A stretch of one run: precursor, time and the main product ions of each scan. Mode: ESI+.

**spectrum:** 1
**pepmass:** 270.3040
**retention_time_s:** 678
• 107.0597 — 24
• 128.1212 — 19
• 158.1693 — 25
• 184.1904 — 25
• 186.2037 — 281
• 187.2045 — 39
• 226.2368 — 159
• 227.2393 — 22
• 253.0980 — 19
• 270.3040 — 1000

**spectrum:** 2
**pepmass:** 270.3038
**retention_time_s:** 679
• 85.0736 — 22
• 102.0997 — 20
• 114.1032 — 32
• 157.0853 — 19
• 158.1716 — 23
• 184.1868 — 45
• 186.2043 — 372
• 187.2031 — 35
• 204.0429 — 19
• 226.2385 — 111
• 227.2382 — 21
• 230.1260 — 17
• 231.1100 — 18
• 270.3033 — 1000

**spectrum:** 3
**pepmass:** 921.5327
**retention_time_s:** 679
• 551.2655 — 73
• 583.2071 — 73
• 625.2202 — 796
• 626.2241 — 333
• 627.2187 — 277
• 628.2198 — 90
• 642.2250 — 168
• 643.2314 — 1000
• 644.2349 — 404
• 645.2320 — 293
• 646.2305 — 112
• 903.5200 — 81
• 919.6889 — 491
• 921.5311 — 350

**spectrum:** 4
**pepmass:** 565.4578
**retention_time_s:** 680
• 95.0592 — 27
• 121.0752 — 23
• 133.0797 — 24
• 135.0957 — 24
• 145.0796 — 25
• 147.0950 — 26
• 157.0795 — 30
• 159.0977 — 32
• 161.1127 — 33
• 307.1942 — 110
• 308.1966 — 33
• 309.2090 — 106
• 563.4412 — 384
• 565.4570 — 1000

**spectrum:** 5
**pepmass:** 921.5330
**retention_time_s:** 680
• 583.2103 — 67
• 593.1916 — 65
• 625.2206 — 1000
• 626.2238 — 414
• 627.2207 — 349
• 628.2220 — 107
• 642.2253 — 122
• 643.2313 — 563
• 644.2347 — 248
• 645.2300 — 222
• 903.5245 — 117
• 904.5227 — 77
• 919.6896 — 344
• 921.5321 — 161

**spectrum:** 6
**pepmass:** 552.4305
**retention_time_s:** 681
• 119.0612 — 196
• 133.0787 — 165
• 135.0581 — 171
• 145.0802 — 155
• 147.0952 — 185
• 157.0805 — 167
• 171.0975 — 243
• 191.1248 — 206
• 205.1441 — 677
• 336.2355 — 455
• 459.3571 — 351
• 472.3665 — 646
• 473.3688 — 240
• 550.6269 — 1000

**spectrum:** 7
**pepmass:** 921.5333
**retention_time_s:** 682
• 593.1952 — 72
• 625.2215 — 1000
• 626.2245 — 414
• 627.2203 — 359
• 628.2225 — 159
• 642.2253 — 85
• 643.2319 — 425
• 644.2323 — 161
• 645.2316 — 147
• 903.5223 — 112
• 904.5240 — 73
• 905.5237 — 51
• 919.6903 — 85
• 921.5336 — 103

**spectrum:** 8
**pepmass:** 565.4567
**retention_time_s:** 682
• 307.1930 — 68
• 563.4413 — 1000
• 565.4559 — 440

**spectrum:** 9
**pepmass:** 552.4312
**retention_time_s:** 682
• 119.0616 — 132
• 133.0786 — 120
• 135.0965 — 123
• 157.0800 — 129
• 173.1129 — 113
• 183.0971 — 113
• 191.1248 — 130
• 197.1133 — 105
• 205.1425 — 430
• 336.2356 — 248
• 459.3579 — 167
• 472.3663 — 385
• 473.3685 — 156
• 550.6273 — 1000

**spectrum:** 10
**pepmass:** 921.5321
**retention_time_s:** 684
• 551.2617 — 163
• 552.2668 — 117
• 593.1989 — 89
• 625.2208 — 1000
• 626.2230 — 400
• 627.2195 — 408
• 628.2214 — 114
• 642.2228 — 110
• 643.2307 — 366
• 644.2350 — 175
• 645.2322 — 141
• 903.5212 — 124
• 918.5806 — 121
• 919.6967 — 106

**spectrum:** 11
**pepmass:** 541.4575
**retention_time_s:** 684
• 95.0585 — 29
• 109.0767 — 29
• 159.0984 — 31
• 197.1098 — 28
• 267.1973 — 51
• 282.2649 — 64
• 283.2774 — 88
• 285.2107 — 57
• 286.2137 — 44
• 295.1436 — 29
• 300.3170 — 71
• 538.2453 — 49
• 539.2957 — 43
• 541.4549 — 1000

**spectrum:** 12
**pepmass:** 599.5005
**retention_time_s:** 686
• 97.0754 — 24
• 135.0932 — 21
• 226.9359 — 25
• 253.1242 — 28
• 301.1975 — 27
• 340.3083 — 25
• 341.2331 — 60
• 345.2729 — 39
• 355.1774 — 22
• 553.4169 — 21
• 596.3023 — 30
• 597.3160 — 34
• 597.4846 — 60
• 599.4979 — 1000

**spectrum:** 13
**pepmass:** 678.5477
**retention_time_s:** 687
• 331.2567 — 81
• 332.2548 — 22
• 358.3012 — 126
• 359.3031 — 38
• 360.3123 — 25
• 422.3013 — 343
• 423.3047 — 86
• 424.2993 — 26
• 614.5477 — 281
• 615.5515 — 98
• 675.5949 — 33
• 676.5341 — 39
• 676.6005 — 22
• 678.5479 — 1000

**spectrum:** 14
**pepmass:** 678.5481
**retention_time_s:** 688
• 136.0508 — 18
• 220.1528 — 15
• 358.3016 — 146
• 359.3044 — 35
• 360.3136 — 18
• 422.3013 — 336
• 423.3053 — 91
• 424.3014 — 22
• 614.5483 — 283
• 615.5510 — 132
• 616.5565 — 26
• 678.5480 — 1000

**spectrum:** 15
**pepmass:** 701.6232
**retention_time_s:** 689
• 108.0229 — 212
• 336.3181 — 1000
• 337.3215 — 278
• 382.3077 — 87
• 400.3187 — 644
• 401.3198 — 188
• 402.3163 — 57

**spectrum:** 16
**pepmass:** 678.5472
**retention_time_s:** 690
• 136.0510 — 21
• 358.3003 — 135
• 359.3038 — 38
• 360.3141 — 27
• 422.3014 — 378
• 423.3049 — 93
• 424.3018 — 24
• 614.5488 — 305
• 615.5510 — 132
• 616.5542 — 30
• 678.5471 — 1000

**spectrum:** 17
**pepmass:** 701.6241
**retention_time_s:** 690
• 108.0228 — 289
• 336.3175 — 1000
• 337.3216 — 279
• 382.3051 — 85
• 400.3189 — 703
• 401.3231 — 204
• 402.3198 — 52

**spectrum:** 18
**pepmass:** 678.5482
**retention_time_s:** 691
• 358.3008 — 156
• 359.3040 — 46
• 360.3143 — 24
• 422.3017 — 372
• 423.3048 — 104
• 424.3020 — 29
• 614.5486 — 309
• 615.5530 — 141
• 616.5543 — 25
• 678.5476 — 1000

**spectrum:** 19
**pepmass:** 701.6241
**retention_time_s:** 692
• 108.0228 — 233
• 336.3175 — 1000
• 337.3205 — 246
• 382.3116 — 68
• 400.3185 — 683
• 401.3216 — 153
• 402.3163 — 44

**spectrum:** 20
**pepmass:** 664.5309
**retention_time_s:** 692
• 136.0504 — 29
• 344.2849 — 170
• 345.2875 — 38
• 346.3011 — 62
• 362.2944 — 30
• 408.2868 — 345
• 409.2928 — 62
• 600.5318 — 414
• 601.5363 — 201
• 602.5370 — 30
• 603.4573 — 43
• 649.5078 — 36
• 662.5366 — 41
• 664.5320 — 1000

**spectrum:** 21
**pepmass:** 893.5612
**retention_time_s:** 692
• 539.2405 — 1000
• 540.2426 — 348
• 541.2466 — 46
• 615.2546 — 167
• 616.2640 — 80
• 893.5599 — 281

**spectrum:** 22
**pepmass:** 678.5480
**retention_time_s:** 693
• 136.0507 — 17
• 220.1528 — 18
• 358.3011 — 157
• 359.3037 — 34
• 360.3147 — 22
• 422.3015 — 351
• 423.3049 — 103
• 424.3046 — 23
• 614.5488 — 318
• 615.5517 — 137
• 616.5546 — 29
• 678.5475 — 1000

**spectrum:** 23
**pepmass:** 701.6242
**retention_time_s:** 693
• 108.0230 — 231
• 336.3181 — 1000
• 337.3243 — 246
• 382.3084 — 52
• 400.3192 — 582
• 401.3222 — 146

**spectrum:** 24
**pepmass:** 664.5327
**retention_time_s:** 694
• 136.0492 — 27
• 344.2844 — 119
• 345.2839 — 30
• 346.2963 — 41
• 408.2857 — 400
• 409.2943 — 81
• 599.5132 — 31
• 600.5327 — 415
• 601.5387 — 156
• 602.5394 — 40
• 603.4623 — 64
• 661.5385 — 81
• 662.5391 — 72
• 664.5311 — 1000

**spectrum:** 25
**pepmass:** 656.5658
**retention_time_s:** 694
• 108.0226 — 333
• 289.1626 — 128
• 309.2084 — 444
• 310.2125 — 109
• 336.3182 — 1000
• 337.3226 — 282
• 400.3203 — 216
• 401.3208 — 89
• 515.3566 — 56
• 593.4919 — 167
• 594.4951 — 101
• 601.4543 — 65
• 653.5607 — 231
• 654.5436 — 149

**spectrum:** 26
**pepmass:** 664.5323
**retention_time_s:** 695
• 136.0517 — 32
• 344.2867 — 86
• 345.2814 — 32
• 346.3008 — 29
• 408.2838 — 348
• 409.2872 — 100
• 598.4839 — 29
• 599.5112 — 52
• 600.5324 — 344
• 601.5408 — 112
• 603.4492 — 26
• 661.5378 — 134
• 662.5334 — 77
• 664.5302 — 1000

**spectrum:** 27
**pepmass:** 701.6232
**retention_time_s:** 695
• 108.0225 — 327
• 123.0941 — 41
• 210.1687 — 57
• 226.9378 — 46
• 336.3177 — 1000
• 337.3197 — 160
• 382.3072 — 132
• 383.3642 — 53
• 400.3187 — 642
• 401.3217 — 162
• 402.3287 — 47
• 567.4743 — 94
• 698.5813 — 50
• 699.5455 — 43

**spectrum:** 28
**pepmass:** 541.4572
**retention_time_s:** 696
• 133.0771 — 34
• 187.0192 — 34
• 200.9369 — 39
• 204.0462 — 61
• 221.0612 — 42
• 264.2576 — 38
• 282.2665 — 87
• 300.3215 — 65
• 301.3167 — 35
• 311.2881 — 46
• 323.1329 — 58
• 353.1827 — 76
• 539.4260 — 49
• 541.4592 — 1000

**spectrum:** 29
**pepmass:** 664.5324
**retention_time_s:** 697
• 136.0509 — 81
• 344.2850 — 71
• 346.3033 — 67
• 405.2957 — 62
• 408.2856 — 260
• 409.2862 — 79
• 599.5042 — 62
• 600.5304 — 398
• 601.5322 — 122
• 603.4550 — 117
• 604.4675 — 60
• 661.5370 — 615
• 662.5439 — 340
• 664.5291 — 1000

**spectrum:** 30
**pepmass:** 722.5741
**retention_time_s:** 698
• 258.1720 — 17
• 374.2971 — 81
• 375.3029 — 37
• 438.2964 — 217
• 439.2995 — 65
• 463.3532 — 26
• 501.4633 — 21
• 658.5753 — 214
• 659.5781 — 114
• 660.5887 — 21
• 685.4420 — 80
• 719.5564 — 69
• 720.5573 — 50
• 722.5729 — 1000

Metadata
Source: Sarcophyton glaucum
Mass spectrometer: maXis
Run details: method: C18 reverse phase, ESI positive, maXis; strain: S. glaucum clade F; latitude and longitude as deposited: 7.18 N, 134.36 E; setting: Wonder Channel; extract: dichloromethane-methanol (1:1); material: soft coral crude extract
Data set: Sarcophyton coral samples from Palau
Repository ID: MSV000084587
